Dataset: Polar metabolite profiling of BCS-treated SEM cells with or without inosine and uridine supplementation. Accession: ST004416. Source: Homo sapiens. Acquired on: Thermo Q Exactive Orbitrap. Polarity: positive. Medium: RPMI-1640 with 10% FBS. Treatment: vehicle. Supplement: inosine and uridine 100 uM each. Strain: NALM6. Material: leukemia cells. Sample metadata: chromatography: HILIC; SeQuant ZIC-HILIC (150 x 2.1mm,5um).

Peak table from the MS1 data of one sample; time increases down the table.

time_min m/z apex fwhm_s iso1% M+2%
11.67 621.568 3.3e5 76 - -
11.67 423.076 6.2e4 12 - -
11.67 391.086 5.7e4 7 - -
11.67 368.315 5.6e4 14 - -
11.67 358.367 5.5e4 28 - -
11.69 247.045 7.4e4 16 - -
11.69 506.257 5.9e4 165 - -
11.69 86.096 5.2e4 25 - -
11.71 163.079 9.1e4 93 - -
11.71 488.124 8.2e4 27 - -
11.71 438.095 5.1e4 8 - -
11.73 378.066 8.2e5 20 15 -
11.73 320.061 2.2e5 19 - -
11.73 440.103 7.1e4 22 - -
11.73 271.226 6.4e4 20 - -
11.73 169.086 5.9e4 58 - -
11.73 82.014 5.4e4 37 - -
11.75 249.024 7.5e5 16 10 -
11.75 383.021 5.8e5 24 17 -
11.75 621.317 4.7e5 32 - -
11.75 710.363 4.5e5 74 - -
11.75 271.006 3.1e5 16 - -
11.75 112.051 1.3e5 20 - -
11.75 342.043 5.8e4 8 - -
11.75 161.096 5.5e4 9 - -
11.79 546.988 3.0e5 19 17 -
11.79 398.995 1.6e5 21 - -
11.79 522.988 1.2e5 16 - -
11.81 369.249 2.3e5 41 - -
11.81 706.654 1.1e5 12 - -
11.81 823.762 1.1e5 24 - -
11.81 409.059 7.9e4 12 - -
11.81 183.102 5.6e4 85 - -
11.81 365.051 5.3e4 11 - -
11.83 399.092 3.1e5 16 - -
11.83 710.506 2.9e5 37 - -
11.83 286.979 1.4e5 18 - -
11.83 527.941 9.5e4 21 - -
11.83 560.126 9.5e4 16 - -
11.83 158.045 6.8e4 96 - -
